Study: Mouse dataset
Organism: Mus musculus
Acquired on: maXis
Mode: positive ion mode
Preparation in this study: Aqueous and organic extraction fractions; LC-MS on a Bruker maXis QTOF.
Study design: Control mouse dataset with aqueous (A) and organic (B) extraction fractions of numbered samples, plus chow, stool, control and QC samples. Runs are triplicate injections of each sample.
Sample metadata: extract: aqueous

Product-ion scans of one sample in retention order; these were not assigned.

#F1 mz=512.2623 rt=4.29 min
Major: 141.0640	185.0920	202.1239	424.7049
Dominant: 110.0717	129.1026	187.1056	201.1229	213.0860	215.1026

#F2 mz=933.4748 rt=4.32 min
Minor: 175.1172	187.1107	212.0969	302.1489	358.1726	502.2231	621.9999	641.3215	817.3505
Dominant: 933.4769

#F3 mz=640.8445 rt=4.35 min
Major: 120.0804	129.1010	208.1161	235.1063	244.1303	244.1630	254.1483	364.1502	640.8440
Dominant: 207.1119

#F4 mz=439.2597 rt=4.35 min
Major: 110.0710	129.1018	144.0791	200.1388	204.1352	228.1341	235.1024	327.2006
Dominant: 120.0810	207.1109

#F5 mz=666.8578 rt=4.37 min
Major: 110.0729	136.0746	186.0894	187.1070	201.1242	217.0799
Dominant: 185.1634	213.1569	504.2366	622.0295

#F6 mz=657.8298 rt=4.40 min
Minor: 129.0995	183.1116	183.1477	185.1610	244.1622	313.1437
Major: 229.1167	555.3577	556.3693
Dominant: 201.1225

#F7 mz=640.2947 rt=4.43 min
Dominant: 120.0796	129.1021	175.1164	187.0699	200.1396	201.1234	244.1665	414.1444	506.2384	635.2776

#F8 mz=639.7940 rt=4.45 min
Dominant: 104.0538	120.0808	129.1036	175.1197	187.0701	207.1117	300.0989	369.1208	506.2365	635.2767

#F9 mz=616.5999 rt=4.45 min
Major: 130.0509	136.0752	175.1188	302.1493	433.1898
Dominant: 120.0796	155.0798	199.1797	231.0418	423.2304

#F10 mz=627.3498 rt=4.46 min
Major: 120.0794	155.0819	212.1006	226.1168	326.1879	330.1731
Dominant: 297.1915	325.1847	438.2683	624.0336

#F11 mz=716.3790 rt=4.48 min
Major: 136.0771	185.1279	231.0587	256.1643	373.1358	458.2236	599.3003
Dominant: 344.1441	415.1811	486.2185

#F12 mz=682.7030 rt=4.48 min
Major: 120.0793	129.1011	169.1312	201.1217	214.1507	229.1153	231.0912	358.1577
Dominant: 173.1277	622.0240

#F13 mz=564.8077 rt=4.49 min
Major: 129.0996	171.1111	197.1293	235.1152	244.1660
Dominant: 143.1160	159.0883	201.1219	229.1191	286.1378

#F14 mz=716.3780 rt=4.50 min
Major: 120.0818	129.1008	136.0786	201.1241	215.1362	373.1324	415.1799	486.2174	599.2970
Dominant: 344.1437

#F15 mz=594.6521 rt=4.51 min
Major: 120.0794	183.1496	204.1344	251.1476	312.1560
Dominant: 110.0717	129.1026	159.0900	166.0616	237.1356

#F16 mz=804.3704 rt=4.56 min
Major: 231.0549	256.1696	284.1896	373.1394	599.3010
Dominant: 155.0833	171.1097	344.1441	415.1816	486.2124

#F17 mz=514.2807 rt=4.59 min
Major: 110.0717	143.0809	173.1281	185.0906	191.0843	229.1168	301.1869	344.1443
Dominant: 201.1216	213.0866

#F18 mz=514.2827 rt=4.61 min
Major: 143.0805	185.0919	191.0850	229.1179	301.1870	344.1422	441.1949
Dominant: 129.1011	201.1225	213.0845

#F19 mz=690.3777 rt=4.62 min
Major: 187.1060	235.1051	390.2062
Dominant: 120.0803	207.1108	244.1654	277.1175	364.1531	561.3008	690.3708

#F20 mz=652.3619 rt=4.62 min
Major: 199.1074	227.1015	288.2025	314.2050	488.2801	496.2675	546.2881
Dominant: 185.1638	213.1578	495.7639

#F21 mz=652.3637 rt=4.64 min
Major: 136.0744	199.1062	288.2006	314.2037	328.1484	495.7625	496.2618
Dominant: 185.1636	213.1585	227.1023

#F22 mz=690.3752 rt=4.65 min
Major: 129.1018	207.1143	562.2941	622.0372	640.8544	690.3787
Dominant: 120.0797	136.0767	159.1119	244.1645

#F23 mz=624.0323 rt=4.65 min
Trace: 393.9700	455.9862	475.9932
Minor: 477.9886	540.0051	558.0139
Dominant: 622.0287

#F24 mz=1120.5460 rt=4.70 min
Major: 223.1106	270.1084	380.1426	398.1643	399.1652	497.2315	629.3298	741.4014	989.4526
Dominant: 628.3307

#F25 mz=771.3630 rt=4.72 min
Minor: 227.1740	652.2943	659.7802
Major: 155.0803	199.1796	302.1484	423.2366	659.2753
Dominant: 658.2801	658.7780

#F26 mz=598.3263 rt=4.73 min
Major: 129.1015	175.1177	183.1472	186.0859	211.1406	383.2382	396.1918	401.2657	463.2759
Dominant: 400.2655

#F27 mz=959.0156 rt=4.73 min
Major: 336.1185	462.1671	548.2215	575.2487	593.2528	730.3776	887.5002	959.0060
Dominant: 136.0720	244.1638

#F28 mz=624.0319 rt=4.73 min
Trace: 393.9686	455.9861	475.9935	558.0148	624.0327
Minor: 477.9869	540.0047
Dominant: 622.0285

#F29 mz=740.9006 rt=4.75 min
Major: 218.1136	590.8340	686.4261	740.8909
Dominant: 120.0809	136.0742	171.1131	175.1180	217.1182	300.1512

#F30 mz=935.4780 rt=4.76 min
Minor: 809.4574	821.9092
Major: 129.1007	200.1375	228.1342	242.1811	354.1687	386.2082	878.9536
Dominant: 935.4771
